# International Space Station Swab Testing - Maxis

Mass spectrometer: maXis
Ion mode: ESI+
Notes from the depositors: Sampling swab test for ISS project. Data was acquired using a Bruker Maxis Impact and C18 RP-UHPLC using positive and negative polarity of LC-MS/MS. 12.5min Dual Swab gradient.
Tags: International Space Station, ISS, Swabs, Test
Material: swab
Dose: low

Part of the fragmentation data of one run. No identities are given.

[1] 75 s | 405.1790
217.074|999
199.063|776
245.069|748
181.053|363
263.079|278
235.085|174
227.058|99
218.078|89
246.073|82
149.059|70
200.067|67
143.105|66
341.161|64
107.085|50
105.036|47
125.099|44
211.010|42
236.087|40

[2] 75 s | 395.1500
217.074|999
233.077|670
199.064|663
253.052|245
181.053|238
235.085|231
235.040|169
341.160|111
234.081|93
183.098|61
237.038|55
200.067|49
359.174|49
143.106|47
255.052|45
236.087|42
261.104|41
236.039|40

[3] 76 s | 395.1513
217.074|999
233.078|660
199.062|643
181.053|321
235.043|243
253.049|227
235.085|200
183.097|165
323.153|104
255.048|97
341.161|97
234.084|91
218.077|63
237.036|60
143.105|47
179.003|43
207.037|42
236.088|42

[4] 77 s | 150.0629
105.034|999
137.025|226
95.049|192
125.018|104
77.040|76
134.025|54
138.031|54
145.015|54
106.036|52
91.025|51

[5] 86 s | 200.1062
107.049|999
200.107|307
93.056|233
158.970|216
176.980|189
84.960|141
108.053|138
194.989|90
94.065|85
125.006|69
174.988|63
140.961|63
91.055|57
156.967|56
149.016|51

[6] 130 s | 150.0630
105.034|999
106.036|103
77.040|96
109.051|85
95.049|63
124.072|53
80.994|47

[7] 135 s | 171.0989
111.008|999
141.053|355
126.030|253
68.998|186
84.961|67
90.904|64
154.025|47
99.005|41
112.011|41
127.036|40
83.053|38
153.021|38
97.028|36
110.978|35
124.014|34
52.953|33

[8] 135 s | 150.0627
105.033|999
77.040|382
109.052|176
106.036|111
95.050|77
122.058|56
108.022|54
80.049|47

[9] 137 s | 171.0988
111.008|999
141.055|345
126.031|192
109.029|145
65.042|129
108.021|121
68.999|111
110.036|111
90.903|103
112.011|67
111.043|50
95.048|48
124.015|45
122.021|45
81.036|42
96.020|42
99.004|42
151.050|41

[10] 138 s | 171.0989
111.008|999
126.031|295
141.054|277
68.999|239
112.011|156
110.037|134
108.022|128
109.026|128
84.959|128
151.040|108
93.034|103
65.040|88
171.096|83
111.042|73
81.034|71
152.042|67
91.053|56
127.039|55

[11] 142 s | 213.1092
105.034|999
149.060|449
106.038|149
213.107|98
137.023|87
77.039|69
153.048|56
95.052|47
105.069|45

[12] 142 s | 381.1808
233.075|999
171.099|553
223.087|234
205.073|213
251.078|102
234.081|98
235.095|82
187.065|82
215.023|77
172.104|76
199.029|55
151.038|53
184.956|50
235.054|50
147.035|45
181.053|45

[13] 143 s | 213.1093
105.033|999
149.061|362
106.036|114
95.049|72
84.959|66
213.111|61
81.069|59
150.064|59
77.038|52
131.928|49
91.055|46
105.069|36
129.071|36

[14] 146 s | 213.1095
105.033|999
140.046|454
149.060|360
125.022|186
107.049|183
167.068|161
106.038|145
77.038|144
213.108|95
135.042|93
78.047|84
150.063|82
81.033|62
126.026|59
163.037|52
123.045|48
95.051|47
141.051|47

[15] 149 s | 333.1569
149.059|999
203.058|279
221.069|250
105.033|245
185.048|166
150.062|130
137.060|75
167.038|74
167.072|66
205.072|50
333.157|40
106.038|37
171.099|26
243.013|25
331.205|25
168.073|24
125.023|22
219.028|22

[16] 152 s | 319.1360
319.135|999
261.130|362
171.098|232
317.123|132
150.064|108
262.134|105
149.060|90
303.137|84
137.058|75
149.012|59
207.050|57
123.081|54
173.052|52
209.039|51
235.053|51
95.048|49

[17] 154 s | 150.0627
105.034|999
77.040|384
106.038|158
108.021|149
95.050|135
91.055|79
79.055|65
135.044|55

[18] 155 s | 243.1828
102.092|999
123.117|446
81.071|277
84.082|179
149.059|100
241.141|84
95.051|77
103.094|77
217.074|74
181.051|62
128.108|54
135.082|50
149.092|49
95.084|41
105.072|40
151.037|40
201.043|37
97.065|31

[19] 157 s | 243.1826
102.092|999
123.117|280
81.070|156
201.042|110
95.050|95
84.080|94
128.106|94
199.065|91
183.031|78
95.086|70
181.051|68
103.096|57
219.050|44
121.065|42
153.020|39
217.072|37
124.120|37
110.036|35

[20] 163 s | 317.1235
149.060|999
194.057|446
105.033|429
197.080|357
182.056|331
178.062|190
167.069|163
150.064|148
102.092|133
209.081|128
179.033|119
123.117|94
181.086|92
185.079|78
183.063|69
152.045|62
137.060|60
195.059|57

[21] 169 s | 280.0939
124.087|999
108.045|629
204.044|510
156.011|476
186.033|348
92.050|290
213.113|200
122.071|91
125.090|72
95.061|50
205.046|49
109.047|46
157.014|39
214.117|33
123.079|33
93.057|30
110.060|29
187.035|28

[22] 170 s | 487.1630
301.073|999
209.078|391
302.075|166
210.082|52
303.072|45

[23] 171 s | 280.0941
124.087|999
108.045|665
204.044|477
156.011|448
186.033|323
92.050|287
213.113|199
122.072|93
125.089|76
95.061|55
109.048|45
205.046|41
157.014|34
123.078|34
93.055|34
125.074|31
187.036|31
214.116|30

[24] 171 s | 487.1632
301.072|999
209.079|344
302.077|139
303.070|52
211.092|35
210.078|26
226.026|25

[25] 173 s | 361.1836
303.142|999
361.183|377
163.075|227
105.034|202
304.143|164
245.066|75
260.151|68
305.146|57
335.049|49
243.055|41
181.052|37
217.074|36
259.033|34
133.021|33
215.065|31
250.007|30
151.044|29
137.058|28

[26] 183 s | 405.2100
347.169|999
405.208|410
348.170|189
233.076|74
217.040|50
242.076|43
150.064|43
349.177|41
163.076|35
167.073|34
105.033|33
215.060|32
237.077|31
277.093|31
123.048|28
235.086|27
149.057|27

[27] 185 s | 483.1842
253.105|999
483.184|949
137.059|287
251.129|160
283.153|148
281.137|139
309.135|138
307.149|113
254.108|105
297.112|104
255.121|100
265.141|98
265.085|97
267.161|80
307.117|79
481.233|78
231.054|77
213.045|72

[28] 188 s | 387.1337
231.055|999
213.044|699
249.065|504
195.033|195
232.058|75
214.047|72
250.068|49
385.218|45
233.059|35
385.181|33
140.071|32
193.039|31
139.007|31
149.095|21
387.134|21
212.097|21
305.091|21

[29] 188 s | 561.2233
387.133|999
231.054|864
249.066|844
213.044|420
337.106|220
388.136|176
321.132|168
323.146|120
232.058|89
305.137|88
307.115|73
389.144|69
385.152|68
267.157|67
167.070|63
281.135|63
527.160|63
335.109|62

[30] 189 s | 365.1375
365.140|999
363.195|496
234.123|314
233.077|275
349.164|252
215.059|219
363.151|215
349.201|188
199.066|175
231.054|151
217.075|144
126.054|142
249.063|141
287.081|127
150.067|126
95.083|123
183.063|123
331.159|120

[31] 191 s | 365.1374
345.186|999
223.092|887
327.175|823
365.140|722
205.081|697
309.165|577
217.075|310
199.063|255
221.067|226
187.071|223
203.059|220
328.180|214
346.185|213
239.081|207
235.089|160
363.148|158
349.160|146
293.141|144

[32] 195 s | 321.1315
321.132|999
305.134|195
197.015|107
233.070|86
181.051|72
179.000|71
151.074|55
95.049|53
217.076|52
235.084|51
145.053|50
160.993|49
274.178|49
91.056|48
257.154|47
178.083|45
199.063|42
304.196|41

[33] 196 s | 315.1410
149.060|999
105.034|443
211.075|230
150.064|100
106.036|54
315.144|54
151.039|53
225.090|52
237.090|51
199.073|38
279.141|38
149.024|38
212.082|30
95.051|28
99.045|28
203.107|25
217.078|25
263.128|25

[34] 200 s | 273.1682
273.167|999
271.152|221
208.171|29
149.060|19
211.070|18
195.057|17
247.085|16
105.034|16
99.043|15
151.040|15
177.044|14
175.113|14
133.100|13
149.028|12
150.064|12
229.078|11
137.060|10
189.042|10

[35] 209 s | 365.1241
365.122|999
137.060|256
277.070|73
163.077|46
349.198|38
363.141|26
133.065|24
363.180|22
135.081|22
349.166|20
219.095|20
129.050|19
131.048|19
143.086|17
145.067|17
121.066|17
235.108|17
122.035|17

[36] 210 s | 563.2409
319.108|999
301.097|780
263.082|244
245.071|189
320.111|132
227.059|115
302.101|92
563.239|77
267.157|38
321.111|33
305.137|28
264.084|24

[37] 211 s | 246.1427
97.102|999
125.096|990
83.086|579
107.086|539
79.056|360
81.071|360
171.102|359
227.129|256
135.080|225
189.112|183
83.050|107
93.071|105
126.100|99
117.072|98
98.104|93
153.092|91
67.056|89
101.098|76

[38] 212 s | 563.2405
319.108|999
301.097|800
263.081|265
245.070|239
227.059|164
320.110|124
302.101|109
267.157|77
305.135|54
563.238|53
321.130|51
285.131|46
246.075|29
337.107|26
264.084|24
303.103|23
209.049|23

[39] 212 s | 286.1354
257.096|999
125.059|838
209.119|664
286.137|570
239.089|446
160.074|440
158.998|427
145.104|422
175.068|409
149.096|390
98.973|383
99.046|335
109.065|331
203.058|327
79.055|324
121.065|320
165.091|316
137.060|309

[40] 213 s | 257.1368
257.137|999
167.106|174
107.087|130
149.098|120
133.100|83
93.071|77
121.102|75
210.151|66
86.064|65
121.065|65
139.111|58
123.080|58
105.035|48
247.088|48
187.069|48
143.087|47
240.158|45
249.075|45

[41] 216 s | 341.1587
341.159|999
163.077|255
339.176|236
105.035|145
305.072|139
339.146|83
259.119|62
244.093|59
181.051|57
245.072|55
168.077|53
243.090|51
177.092|49
183.102|44
109.067|40
263.083|40
227.057|40
159.080|37

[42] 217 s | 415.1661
245.070|999
263.081|719
227.060|609
209.050|189
246.074|97
264.085|72
228.063|69
415.166|60
281.092|40
189.043|34
171.033|34
153.024|24

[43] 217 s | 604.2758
415.166|999
263.081|480
245.071|359
227.060|209
416.169|196
264.085|46
433.176|46
417.169|40
246.074|38
281.092|27

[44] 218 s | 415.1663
245.071|999
263.081|685
227.060|624
209.049|186
246.074|99
264.084|97
189.044|59
228.064|56
415.165|48
171.034|44
281.093|34
247.072|23

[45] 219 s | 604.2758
415.167|999
263.081|570
245.071|406
416.171|217
227.060|196
307.153|93
264.085|59
433.176|50
417.171|46
281.092|44
246.075|29
323.147|25
305.135|23
228.064|22
265.143|20

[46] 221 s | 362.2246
89.061|999
105.035|943
245.070|923
163.076|726
345.183|643
227.061|618
167.071|596
181.051|594
263.082|594
125.095|426
347.189|398
133.089|365
73.028|325
121.098|320
362.230|316
265.142|314
135.083|302
321.167|287

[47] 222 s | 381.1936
381.193|999
379.210|348
379.175|271
363.178|164
365.200|148
239.090|118
267.121|115
364.252|105
225.111|91
194.117|86
233.071|85
211.098|83
265.107|82
249.108|78
245.073|74
133.088|71
279.118|71
211.143|66

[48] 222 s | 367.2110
367.210|999
365.195|396
349.201|106
251.128|62
245.072|40
263.077|39
209.081|35
307.160|34
123.082|32
347.186|28
149.098|25
350.204|25
203.105|24
215.106|24
131.087|23
183.104|23
193.097|23
349.164|23

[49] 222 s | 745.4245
745.423|999
445.113|96
367.211|42
407.206|42
501.223|38
365.196|35
405.194|33
415.100|33
431.169|32
664.032|31
351.176|29
743.396|27
517.129|26
289.104|25
433.195|24
429.148|23
381.188|22
409.221|20

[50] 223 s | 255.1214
147.045|999
255.121|328
191.071|202
245.071|192
91.055|174
147.082|104
93.071|100
148.046|95
149.097|93
119.046|89
102.093|81
137.096|80
213.078|79
192.074|69
167.080|68
145.052|65
151.073|65
173.097|64

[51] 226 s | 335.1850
230.071|999
105.034|794
335.184|600
267.056|557
179.002|482
285.066|477
197.013|462
160.992|381
249.044|352
215.025|311
207.055|301
149.061|291
163.028|276
145.018|236
181.041|125
225.063|102
268.059|99
231.075|93

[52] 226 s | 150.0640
105.035|999
77.040|192
106.038|94
95.050|86
150.064|23

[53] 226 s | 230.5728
105.035|999
179.003|729
197.013|701
160.992|647
215.024|599
149.061|426
106.038|140
165.995|112
184.006|111
147.984|93
77.040|93
145.018|89
163.028|78
150.065|75
180.006|72
161.996|62
198.016|62
100.992|60

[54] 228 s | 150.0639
105.035|999
77.040|234
95.050|87
106.038|87

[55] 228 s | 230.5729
105.035|999
179.003|681
197.014|656
160.992|584
215.024|527
149.061|379
106.038|118
147.984|93
77.040|87
165.995|86
184.006|80
163.029|71
145.018|71
150.064|71
100.992|62
180.006|58
161.996|54
117.002|52

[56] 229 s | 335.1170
105.035|999
230.071|873
197.014|511
267.056|463
215.024|462
179.003|454
160.992|420
285.067|357
163.029|262
145.018|246
207.055|222
149.061|222
249.045|217
181.040|108
106.038|74
225.066|67
231.074|54
268.059|53

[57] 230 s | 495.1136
267.055|999
285.066|931
303.033|463
215.024|367
249.045|360
197.014|351
179.002|316
160.992|267
285.022|228
305.030|135
286.069|129
268.059|119
151.040|92
304.036|75
287.020|61
181.049|50
163.029|44
311.083|42

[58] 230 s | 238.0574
105.034|999
149.061|343
215.024|194
212.986|173
179.004|149
197.013|136
160.992|130
81.035|100
77.040|83
106.038|63
105.069|58
194.975|55
95.050|54
150.984|49
145.017|41
150.067|40
135.080|40
163.028|40

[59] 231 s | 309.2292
105.034|999
179.004|505
230.072|500
160.992|477
197.012|435
215.023|425
267.056|317
285.065|248
163.029|242
149.060|183
249.045|183
207.055|139
145.018|131
212.985|95
290.210|83
151.045|74
119.087|71
145.101|70

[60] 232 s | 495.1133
301.098|999
285.066|470
267.056|458
283.086|456
319.108|214
303.032|209
249.044|208
215.024|187
197.013|168
179.003|151
151.040|146
302.102|136
160.992|132
285.022|113
284.091|68
305.029|64
289.144|62
268.061|56

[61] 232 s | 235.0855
105.035|999
233.080|514
160.990|195
179.002|188
212.988|140
77.038|132
149.060|107
215.025|93
81.035|78
95.049|77
181.035|66
128.963|62
150.062|60
163.029|60
143.077|58
187.073|58
184.004|55
200.986|55

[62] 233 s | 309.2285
105.034|999
197.013|456
215.024|414
179.003|402
230.071|283
267.057|253
160.992|236
285.069|215
145.017|161
149.058|152
123.082|139
163.029|131
212.988|122
249.046|107
106.037|102
181.040|101
307.154|101
156.013|96

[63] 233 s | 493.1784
285.067|999
301.098|947
267.055|946
303.032|510
283.087|421
249.045|394
215.024|385
197.013|379
179.003|303
160.993|261
285.021|230
319.108|182
302.103|109
286.071|106
283.156|99
263.082|97
245.069|80
268.060|73

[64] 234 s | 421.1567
149.061|999
229.076|296
247.087|295
105.034|237
211.065|140
150.064|99
421.156|87
211.097|85
215.023|55
267.057|43
248.091|40
285.067|38
233.082|30
405.196|27
179.002|26
249.047|25
212.069|25
197.014|24

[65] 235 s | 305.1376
305.138|999
105.034|136
179.003|98
288.193|93
197.014|91
160.992|85
303.119|80
215.023|79
179.131|73
247.088|63
107.086|62
149.098|61
285.070|61
135.082|51
147.116|50
81.071|48
99.044|47
145.098|43

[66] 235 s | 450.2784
257.071|999
275.083|932
233.080|794
239.062|497
89.062|263
234.084|199
197.015|192
133.087|173
221.048|169
215.024|167
237.112|164
179.003|152
239.127|138
105.034|120
241.145|113
149.060|110
448.208|108
160.989|106

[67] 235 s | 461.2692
233.080|999
249.147|293
234.083|129
250.151|67
251.165|66
89.061|63
267.054|60
251.128|52
253.143|52
285.066|48
197.015|45
215.024|45
105.034|45
271.087|41
245.109|40
249.110|39
289.098|36
160.991|35

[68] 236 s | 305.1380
305.137|999
215.023|120
197.015|116
272.203|115
290.215|110
105.035|97
179.002|85
160.991|81
303.216|63
288.197|61
163.114|57
271.156|52
259.169|46
181.124|45
107.086|41
234.150|41
247.083|40
244.208|39

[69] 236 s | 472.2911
233.079|999
133.086|491
261.110|490
89.061|453
263.127|355
265.141|289
263.088|265
102.068|213
285.066|180
197.014|161
234.086|117
155.102|116
469.282|116
295.055|105
265.110|102
267.053|95
231.064|93
87.045|88

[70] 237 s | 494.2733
494.273|999
267.056|614
285.066|461
215.024|247
303.034|233
491.767|230
179.002|204
197.014|201
491.263|188
249.046|187
160.993|185
285.020|183
133.089|133
89.060|122
492.262|94
301.098|88
233.076|88
177.113|85

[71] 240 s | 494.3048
285.068|999
267.056|856
233.080|587
303.033|455
249.045|446
197.014|380
133.087|343
215.023|311
89.061|279
179.003|224
160.991|199
285.020|196
283.154|144
301.097|127
124.083|114
234.083|106
305.029|102
311.082|98

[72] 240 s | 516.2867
516.288|999
305.138|601
277.106|210
513.278|158
233.080|156
133.087|123
513.784|116
307.153|100
303.123|87
306.140|74
89.061|72
160.991|68
307.129|63
267.058|57
285.066|43
303.033|42
215.020|38
491.256|37

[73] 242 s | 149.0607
105.035|999
77.039|270
149.061|171
95.050|87
106.038|83
81.035|28
124.015|23
78.044|23

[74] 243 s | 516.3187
305.138|999
233.080|326
307.153|130
277.099|118
133.087|108
259.086|107
306.137|94
102.069|82
513.232|73
249.148|64
241.079|59
309.169|58
307.189|57
307.119|49
303.127|49
277.138|49
181.051|48
89.061|45
